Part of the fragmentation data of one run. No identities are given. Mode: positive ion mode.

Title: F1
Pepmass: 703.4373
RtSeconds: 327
x: [89.0579, 99.0783, 103.0825, 178.1115, 191.1291, 211.0623, 232.1102, 289.1848, 317.0860, 318.8555, 361.1984, 381.1409, 383.3474, 399.2516, 411.3291, 419.8318, 499.2820, 518.7966, 525.8436, 553.4442, 593.3734, 611.6910, 640.3260, 679.2250, 699.4224, 700.9316, 701.4565, 703.4369]
intensity: [61, 74, 68, 60, 57, 54, 72, 65, 64, 54, 54, 52, 55, 81, 72, 57, 81, 58, 55, 90, 54, 58, 57, 63, 51, 137, 53, 999]

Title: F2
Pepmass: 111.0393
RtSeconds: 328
x: [88.0065, 88.0224, 89.0171, 96.0105, 97.0312, 99.0129]
intensity: [504, 833, 279, 400, 999, 674]

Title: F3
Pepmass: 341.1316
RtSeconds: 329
x: [136.9229, 154.9314, 156.9640, 165.9266, 174.9745, 175.0768, 182.0580, 185.1528, 190.9589, 195.2111, 202.1103, 208.9636, 212.0653, 223.9063, 233.0636, 241.1516, 259.9023, 264.8864, 304.8870, 317.1951, 320.8967, 321.8994, 323.0787, 323.1154, 329.8893, 330.8925, 339.2505, 341.1304]
intensity: [138, 87, 134, 111, 81, 114, 96, 88, 230, 114, 117, 222, 91, 128, 85, 79, 119, 150, 99, 96, 214, 103, 128, 111, 146, 108, 269, 999]

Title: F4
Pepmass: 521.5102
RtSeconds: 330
x: [103.0757, 119.0867, 144.0477, 190.0556, 228.9076, 246.9271, 349.9060, 395.4717, 404.4891, 412.0943, 427.2055, 433.9443, 442.4817, 444.0330, 451.4933, 453.9615, 468.4305, 468.5444, 472.8211, 474.9167, 480.8118, 482.7944, 490.0056, 498.4910, 506.8073, 507.5034, 517.5114, 519.3049]
intensity: [105, 93, 144, 97, 144, 178, 101, 104, 180, 124, 108, 160, 123, 101, 209, 93, 119, 110, 102, 102, 123, 106, 122, 361, 125, 999, 109, 119]

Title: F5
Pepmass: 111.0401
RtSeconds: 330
x: [88.0245, 90.0037, 97.0280, 97.0882, 102.0779]
intensity: [999, 694, 89, 744, 100]

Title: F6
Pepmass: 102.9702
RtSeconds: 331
x: [84.9616, 88.0238, 94.0148, 102.9693]
intensity: [766, 526, 113, 999]

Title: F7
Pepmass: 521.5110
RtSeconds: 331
x: [85.0637, 161.1156, 167.1023, 209.1294, 294.9185, 297.8438, 323.3697, 323.8838, 349.9036, 436.8798, 453.9465, 454.9381, 460.3333, 465.8163, 473.8677, 479.7856, 498.4923, 500.9829, 505.3211, 507.4357, 507.4944, 508.0036, 508.5036, 510.5263, 514.8066, 515.2460, 516.5048, 519.3557]
intensity: [94, 137, 82, 79, 86, 101, 78, 86, 123, 100, 156, 77, 90, 83, 88, 93, 655, 109, 98, 85, 999, 244, 223, 110, 85, 89, 106, 107]

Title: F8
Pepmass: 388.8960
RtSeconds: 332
x: [159.1182, 227.8525, 247.1677, 280.8469, 283.2761, 286.1612, 286.8353, 291.9068, 292.8978, 314.8410, 315.8439, 327.8715, 334.8539, 339.9914, 342.1308, 344.8317, 352.8722, 354.8939, 368.8465, 368.8832, 370.8865, 371.3690, 371.8832, 372.1826, 372.8849, 387.2346, 387.2648, 388.8932]
intensity: [282, 242, 262, 285, 222, 230, 377, 300, 521, 527, 242, 230, 322, 322, 297, 239, 294, 248, 337, 253, 521, 236, 354, 227, 314, 288, 325, 999]

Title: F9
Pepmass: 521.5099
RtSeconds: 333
x: [101.0580, 103.0767, 117.0883, 149.1332, 150.9739, 227.1230, 245.1379, 252.0801, 271.9397, 299.9318, 323.8932, 363.1653, 387.8465, 429.8694, 441.4447, 442.5140, 451.4977, 454.9276, 472.9043, 491.0941, 498.4992, 499.0077, 507.4952, 508.0019, 508.8418, 511.0168, 519.0226, 519.3517]
intensity: [156, 151, 183, 143, 114, 111, 133, 94, 137, 101, 109, 97, 128, 116, 111, 128, 117, 143, 97, 110, 713, 98, 999, 134, 121, 103, 99, 146]

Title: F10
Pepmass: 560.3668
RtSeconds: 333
x: [101.0578, 103.0762, 117.0865, 133.0845, 147.0996, 161.1170, 175.0934, 175.1380, 187.0997, 191.1199, 257.1574, 287.8812, 293.1645, 307.1801, 351.8312, 389.2181, 397.2418, 430.7252, 454.4557, 474.3808, 486.7802, 496.3212, 501.1349, 509.8942, 524.3309, 538.3392, 558.3417, 558.6432]
intensity: [774, 686, 953, 416, 370, 389, 343, 423, 389, 507, 385, 355, 351, 339, 336, 347, 324, 500, 519, 336, 351, 370, 511, 366, 351, 366, 385, 999]

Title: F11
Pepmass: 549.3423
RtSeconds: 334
x: [83.0489, 87.0409, 91.0545, 117.0921, 133.0827, 180.1075, 209.1618, 249.8987, 255.0394, 261.1497, 287.1607, 335.1357, 335.2191, 363.1939, 369.4194, 422.2803, 448.8653, 450.8635, 478.9760, 494.3237, 498.3142, 498.3426, 525.6566, 533.7827, 534.0183, 546.8411, 546.8860, 549.3434]
intensity: [88, 106, 110, 106, 99, 150, 87, 136, 87, 115, 90, 97, 91, 115, 87, 127, 109, 90, 111, 93, 120, 88, 117, 101, 97, 113, 104, 999]

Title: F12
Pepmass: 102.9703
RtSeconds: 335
x: [84.9598, 88.0257, 97.0311, 102.9732]
intensity: [999, 199, 409, 380]

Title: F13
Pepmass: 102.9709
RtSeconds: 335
x: [79.0200, 84.9602, 84.9880, 88.0223, 102.9719]
intensity: [204, 999, 208, 202, 177]

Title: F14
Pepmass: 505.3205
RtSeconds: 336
x: [89.0568, 105.0687, 131.1054, 147.0996, 182.1238, 233.0611, 245.8690, 262.1389, 316.8867, 339.8989, 345.1278, 346.2398, 347.8998, 369.8922, 389.8510, 390.8628, 402.8479, 418.8262, 429.8392, 431.2327, 435.7966, 470.7940, 472.8578, 499.4934, 501.9485, 502.8053, 503.3303, 505.3217]
intensity: [126, 161, 296, 176, 129, 126, 144, 151, 184, 141, 140, 139, 160, 143, 144, 140, 150, 153, 129, 130, 151, 140, 177, 167, 151, 177, 453, 999]

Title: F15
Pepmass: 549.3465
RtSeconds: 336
x: [99.0538, 133.0746, 143.1046, 191.1347, 249.1699, 251.1252, 253.1580, 259.1511, 285.0426, 332.9264, 350.9127, 397.2208, 414.2628, 421.2011, 429.1339, 445.9319, 455.2801, 455.7706, 475.8392, 476.7760, 520.7629, 522.7789, 525.9220, 527.5308, 535.6331, 536.9932, 547.3679, 549.3443]
intensity: [198, 205, 178, 233, 194, 301, 183, 194, 174, 178, 207, 233, 176, 211, 293, 233, 196, 282, 280, 229, 251, 354, 255, 249, 180, 178, 449, 999]

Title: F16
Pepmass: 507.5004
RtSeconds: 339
x: [161.0986, 261.9265, 285.8701, 300.8692, 327.1724, 336.9159, 346.1219, 368.8809, 370.8478, 380.0388, 382.2154, 388.1816, 390.3503, 391.8728, 398.8617, 441.4864, 444.8339, 451.4844, 451.7924, 480.9705, 489.4751, 497.3158, 498.4967, 504.3436, 505.2615, 505.3078, 505.8560, 507.4965]
intensity: [234, 221, 202, 195, 320, 206, 245, 232, 320, 219, 215, 261, 285, 215, 259, 344, 210, 587, 193, 184, 265, 289, 894, 326, 186, 504, 263, 999]

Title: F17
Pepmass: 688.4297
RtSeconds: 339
x: [85.0388, 143.1140, 262.9208, 270.1297, 293.1274, 332.8872, 344.3623, 357.1983, 368.8895, 408.8218, 413.7362, 467.0284, 476.7763, 486.5051, 489.8163, 518.3456, 540.1598, 557.7722, 608.2379, 673.3044, 680.2234, 681.0175, 684.1387, 685.1539, 685.4165, 685.9521, 686.4549, 688.4268]
intensity: [42, 38, 32, 33, 36, 50, 39, 40, 44, 33, 52, 35, 56, 55, 37, 50, 56, 41, 34, 46, 34, 33, 35, 38, 68, 94, 69, 999]

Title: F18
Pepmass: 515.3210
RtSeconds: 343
x: [127.0479, 133.0999, 156.0639, 210.1042, 231.0925, 234.9436, 243.1208, 289.1255, 303.1367, 305.1601, 310.1031, 347.1680, 349.1741, 354.8581, 367.7917, 372.8814, 379.8835, 403.2386, 425.3388, 437.8465, 444.0775, 466.8527, 467.0339, 480.3186, 486.8055, 507.5009, 509.7478, 515.3141]
intensity: [147, 136, 126, 114, 138, 114, 147, 114, 117, 313, 107, 873, 196, 106, 104, 119, 145, 209, 119, 128, 107, 141, 109, 150, 130, 231, 133, 999]

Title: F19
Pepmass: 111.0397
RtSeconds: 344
x: [88.0233, 89.0197, 91.8622, 96.0098, 96.1072, 96.9719, 97.0291, 99.0375, 99.9465, 100.0329, 111.0399]
intensity: [704, 187, 161, 280, 198, 220, 999, 68, 86, 797, 321]

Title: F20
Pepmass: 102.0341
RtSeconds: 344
x: [79.0154, 84.0090, 84.9602, 88.0238, 97.0309, 102.0361]
intensity: [999, 167, 895, 839, 502, 218]

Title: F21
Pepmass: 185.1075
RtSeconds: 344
x: [93.0704, 97.9698, 118.0351, 124.9756, 133.9879, 134.0151, 142.9799, 143.9799, 156.9745, 163.9543, 164.0245, 164.0943, 177.0117, 182.0328, 182.8789]
intensity: [644, 407, 459, 999, 163, 718, 896, 710, 503, 770, 637, 266, 814, 348, 170]

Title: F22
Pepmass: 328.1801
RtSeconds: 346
x: [163.1508, 182.1252, 227.0814, 241.1473, 245.8804, 249.8950, 254.8775, 263.0765, 269.9274, 273.0393, 273.8814, 274.8707, 275.1406, 284.1815, 290.8913, 291.8961, 292.9316, 298.9092, 302.1942, 303.2250, 304.2014, 308.9040, 310.1718, 310.9120, 320.2376, 324.1927, 326.3448, 328.1816]
intensity: [247, 179, 154, 107, 198, 191, 166, 159, 227, 152, 198, 136, 118, 266, 127, 154, 177, 250, 411, 363, 134, 336, 179, 275, 198, 220, 152, 999]

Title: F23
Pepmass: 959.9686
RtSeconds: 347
x: [286.2404, 342.1794, 389.9344, 429.8273, 438.1855, 470.8225, 472.2555, 499.5496, 501.1682, 568.6882, 616.2075, 637.4877, 741.6658, 746.0558, 763.1390, 785.0997, 785.4887, 843.1162, 891.4817, 893.6229, 903.6483, 905.7227, 906.5861, 939.6837, 947.5525, 949.9926, 956.6025, 959.9670]
intensity: [51, 56, 59, 18, 48, 67, 42, 53, 63, 50, 101, 46, 54, 58, 38, 42, 46, 45, 39, 25, 116, 45, 33, 19, 46, 49, 24, 999]

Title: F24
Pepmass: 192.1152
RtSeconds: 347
x: [117.0888, 134.9427, 137.0568, 149.9589, 156.9628, 160.0313, 172.0990, 174.9743, 175.1291, 183.1732]
intensity: [148, 245, 161, 206, 287, 451, 309, 999, 93, 206]

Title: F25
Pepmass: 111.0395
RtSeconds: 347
x: [87.0021, 87.8770, 88.0242, 91.0259, 97.0095, 97.0257, 97.9185, 97.9881, 98.0543, 100.1049, 100.8496, 109.0353]
intensity: [462, 393, 999, 153, 414, 545, 240, 458, 83, 161, 419, 432]

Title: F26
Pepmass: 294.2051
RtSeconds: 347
x: [217.8993, 227.0573, 253.9134, 254.2851, 270.0975, 278.8869, 278.9303, 279.9154, 282.9239]
intensity: [887, 760, 879, 664, 648, 448, 999, 488, 480]

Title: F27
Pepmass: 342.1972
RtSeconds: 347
x: [99.0418, 235.1461, 240.2253, 245.1535, 246.8527, 252.1655, 270.1692, 271.1678, 281.8995, 286.1497, 288.1849, 289.1961, 297.2061, 298.1930, 300.9365, 306.1965, 308.9180, 313.8784, 318.0524, 323.1985, 323.2613, 324.1803, 324.2104, 324.3405, 325.1899, 330.6917, 338.6759, 342.1965]
intensity: [63, 26, 37, 43, 45, 60, 77, 46, 40, 84, 207, 50, 55, 63, 17, 46, 55, 97, 62, 119, 52, 132, 46, 32, 89, 151, 51, 999]

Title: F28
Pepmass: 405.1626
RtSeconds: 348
x: [93.0721, 163.0023, 173.0303, 222.9682, 232.9349, 237.0786, 247.8705, 258.9948, 277.0134, 297.0195, 316.8438, 320.8831, 334.8560, 346.8943, 351.1241, 352.1319, 359.8798, 369.1361, 371.1492, 377.8568, 386.0036, 386.8865, 387.1582, 388.8936, 396.1927, 397.2385, 403.2326, 405.1637]
intensity: [85, 71, 75, 103, 71, 139, 87, 62, 65, 78, 64, 69, 88, 65, 154, 129, 81, 197, 78, 111, 87, 102, 84, 117, 81, 66, 67, 999]

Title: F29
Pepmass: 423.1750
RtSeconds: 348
x: [113.0612, 184.0719, 222.9715, 224.8932, 278.9195, 314.1667, 320.3575, 321.2894, 359.8665, 362.9650, 368.8763, 369.1408, 374.8510, 375.8426, 386.8973, 387.1561, 391.1053, 404.8802, 405.1599, 406.1645, 407.1597, 407.3608, 414.9984, 417.2667, 420.6941, 421.1962, 421.3355, 423.1735]
intensity: [35, 53, 40, 68, 82, 34, 45, 35, 35, 39, 33, 83, 38, 33, 34, 189, 46, 46, 895, 54, 50, 60, 40, 34, 45, 51, 58, 999]

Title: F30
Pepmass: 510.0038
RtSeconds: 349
x: [118.1496, 136.9178, 164.9598, 184.2007, 232.9177, 246.9339, 272.9386, 317.1274, 317.8549, 330.9861, 337.0486, 339.1038, 339.9472, 350.6629, 351.4076, 363.3426, 395.4885, 406.1136, 442.4980, 443.1565, 446.8442, 453.7966, 489.8019, 493.0768, 498.4947, 499.1382, 507.4998, 508.0147]
intensity: [53, 56, 80, 79, 51, 56, 53, 58, 73, 72, 53, 58, 53, 69, 58, 76, 144, 95, 56, 56, 51, 70, 82, 63, 453, 51, 999, 151]

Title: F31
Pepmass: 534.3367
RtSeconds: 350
x: [103.0768, 115.0761, 117.0918, 181.0871, 213.1516, 226.1728, 264.9159, 271.9164, 277.0979, 292.9567, 308.3445, 335.8172, 341.8091, 360.3750, 374.8658, 385.1245, 388.1529, 427.8395, 428.8455, 434.2330, 464.2885, 469.4877, 497.9411, 499.5002, 504.4530, 518.9212, 531.5541, 532.3947]
intensity: [844, 560, 587, 796, 783, 540, 614, 722, 810, 648, 540, 999, 722, 560, 857, 607, 628, 763, 850, 675, 601, 870, 547, 735, 573, 594, 803, 628]

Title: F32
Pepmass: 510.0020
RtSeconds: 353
x: [103.0768, 149.1293, 198.1123, 199.0547, 250.9220, 287.8802, 289.0268, 290.8915, 296.1208, 319.9441, 342.8191, 371.8855, 374.8065, 442.4864, 453.9759, 473.2450, 485.9036, 486.1263, 491.8613, 498.4919, 499.4996, 501.0400, 506.8149, 506.8503, 507.4996, 507.8199, 508.0027, 508.2731]
intensity: [100, 128, 117, 123, 141, 136, 123, 96, 96, 203, 117, 120, 98, 97, 117, 103, 121, 136, 120, 663, 103, 116, 106, 105, 999, 264, 205, 109]

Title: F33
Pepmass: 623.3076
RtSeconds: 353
x: [95.0984, 177.1115, 177.1410, 203.0605, 227.2061, 304.1143, 312.6609, 323.3996, 336.8183, 359.1760, 369.2292, 370.8907, 389.9674, 400.8611, 428.8404, 451.8440, 455.9809, 467.7211, 476.8030, 535.7287, 540.6582, 541.3535, 565.4219, 583.4207, 604.3475, 606.3732, 609.9440, 623.3118]
intensity: [117, 188, 129, 100, 161, 123, 108, 141, 112, 138, 118, 119, 157, 144, 224, 111, 117, 109, 115, 129, 107, 117, 129, 101, 106, 144, 130, 999]

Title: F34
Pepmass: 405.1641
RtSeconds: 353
x: [163.1221, 196.9144, 204.0428, 222.9829, 224.0133, 232.9341, 241.9429, 256.1377, 298.8564, 305.1944, 308.9073, 326.1262, 326.1649, 332.8658, 334.8710, 351.1234, 353.1306, 358.3701, 359.3257, 367.1396, 374.7140, 386.8881, 388.3600, 388.8890, 396.8487, 401.8803, 403.1997, 405.1606]
intensity: [122, 232, 160, 144, 156, 376, 412, 124, 108, 198, 122, 248, 288, 142, 134, 130, 174, 174, 164, 152, 148, 178, 270, 340, 196, 144, 162, 999]

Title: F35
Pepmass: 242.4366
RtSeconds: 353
x: [85.0974, 98.9785, 192.9825, 214.9305, 221.9267, 240.9341]
intensity: [252, 429, 181, 374, 999, 233]

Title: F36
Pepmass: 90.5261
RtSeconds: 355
x: [79.0171, 88.0235, 90.5292]
intensity: [179, 999, 270]

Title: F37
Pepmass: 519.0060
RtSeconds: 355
x: [89.0600, 231.1339, 234.9520, 246.1381, 249.1788, 251.1407, 273.8465, 335.1796, 395.9746, 404.4865, 427.3419, 451.4865, 451.9567, 451.9866, 452.2374, 459.2407, 478.3981, 480.9743, 498.4921, 499.4912, 507.4955, 507.8129, 507.9968, 509.3369, 510.0114, 515.7816, 516.5099, 517.3213]
intensity: [129, 125, 120, 123, 197, 132, 109, 117, 112, 173, 130, 169, 111, 117, 148, 116, 118, 112, 999, 141, 999, 132, 120, 120, 151, 112, 214, 361]

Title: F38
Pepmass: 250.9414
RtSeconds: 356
x: [176.9362, 183.0003, 183.0990, 190.9357, 192.1217, 210.9424, 214.9249, 216.9254, 216.9509, 222.9358, 227.9618, 232.9267, 234.9506, 239.9378, 249.1799, 250.9398]
intensity: [169, 153, 153, 272, 192, 153, 158, 162, 229, 140, 66, 272, 988, 265, 206, 999]

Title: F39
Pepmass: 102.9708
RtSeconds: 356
x: [84.9595, 90.0214, 90.5261, 91.7755, 100.6871]
intensity: [999, 149, 181, 59, 41]

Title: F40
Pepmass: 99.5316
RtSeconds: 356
x: [79.0168, 80.9928, 88.0217, 97.0310]
intensity: [535, 200, 999, 461]

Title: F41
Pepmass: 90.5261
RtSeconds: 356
x: [89.4571]
intensity: [999]

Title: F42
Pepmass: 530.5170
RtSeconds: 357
x: [109.0709, 133.0836, 194.1167, 218.0984, 233.0680, 233.1958, 235.2095, 251.0820, 277.0952, 284.1691, 369.8374, 390.9885, 397.4736, 408.1185, 427.1176, 433.3195, 451.4920, 479.2486, 479.8120, 498.4870, 498.5977, 504.2755, 507.4973, 507.9889, 510.4866, 512.5131, 516.5039, 518.9960]
intensity: [385, 334, 338, 352, 327, 400, 389, 301, 625, 312, 305, 432, 396, 291, 298, 280, 294, 323, 291, 708, 490, 291, 999, 519, 414, 330, 370, 276]

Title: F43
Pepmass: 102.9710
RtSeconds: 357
x: [84.9593, 95.0579, 97.0284, 102.9677]
intensity: [999, 77, 259, 276]

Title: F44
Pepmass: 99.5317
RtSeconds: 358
x: [79.0176, 80.9937, 82.0168, 88.0229, 91.0248, 97.0278]
intensity: [272, 237, 91, 999, 167, 483]

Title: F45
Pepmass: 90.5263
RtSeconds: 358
x: [79.0156, 88.0225, 90.5240]
intensity: [909, 999, 751]

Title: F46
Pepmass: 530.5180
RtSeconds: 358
x: [117.0920, 133.0872, 177.1114, 189.0411, 207.0584, 233.0744, 244.9068, 253.2150, 277.9566, 371.2192, 407.9661, 414.1023, 417.2736, 435.7953, 435.8888, 436.8147, 446.1727, 448.8325, 455.3235, 472.8987, 498.9426, 498.9994, 507.4948, 517.1761, 519.0123, 524.8976, 528.0130, 528.2986]
intensity: [279, 269, 307, 542, 999, 285, 313, 357, 316, 366, 263, 316, 304, 291, 410, 257, 429, 445, 282, 291, 279, 257, 614, 260, 582, 254, 254, 301]

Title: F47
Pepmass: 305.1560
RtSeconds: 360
x: [207.0166, 208.0391, 213.8852, 223.1508, 240.9796, 252.8659, 259.1183, 259.8736, 261.0914, 281.9146, 286.2831, 305.1566]
intensity: [112, 162, 366, 83, 54, 150, 138, 123, 93, 130, 147, 999]

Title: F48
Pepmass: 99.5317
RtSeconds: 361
x: [79.0200, 88.0233, 91.0275, 97.0281]
intensity: [450, 999, 340, 987]

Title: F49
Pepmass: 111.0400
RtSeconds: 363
x: [79.0189, 80.0127, 85.9502, 88.0237, 91.0257, 91.0618, 97.0334, 100.0320]
intensity: [999, 315, 309, 335, 236, 179, 515, 319]

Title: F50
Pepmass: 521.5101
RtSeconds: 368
x: [103.0741, 165.0995, 173.1157, 195.1256, 227.2003, 245.9367, 267.1619, 304.1071, 321.9331, 351.1318, 413.9424, 428.8422, 435.8002, 437.2271, 448.1768, 457.7873, 476.8009, 482.1966, 498.4890, 498.6031, 499.0174, 499.4961, 507.5001, 508.0023, 510.5005, 516.4971, 518.9996, 519.3546]
intensity: [118, 200, 121, 140, 168, 128, 124, 144, 204, 204, 195, 120, 133, 140, 185, 127, 124, 127, 848, 183, 157, 127, 999, 508, 157, 198, 160, 163]

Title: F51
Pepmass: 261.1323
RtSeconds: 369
x: [225.9408, 229.9188, 248.9409, 259.1675, 261.1328]
intensity: [42, 68, 55, 83, 999]

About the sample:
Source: Homo sapiens
MS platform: maXis
Preparation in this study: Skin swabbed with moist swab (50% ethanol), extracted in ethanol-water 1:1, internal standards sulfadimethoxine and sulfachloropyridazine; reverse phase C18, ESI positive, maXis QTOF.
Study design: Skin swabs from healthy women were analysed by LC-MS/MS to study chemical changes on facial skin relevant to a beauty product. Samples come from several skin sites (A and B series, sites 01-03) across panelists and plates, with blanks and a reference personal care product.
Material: facial skin swab
Method: C18 reverse phase, ESI positive, maXis
Extract: ethanol-water 1:1
Clinical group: healthy
Dataset: Shiseido skin samples
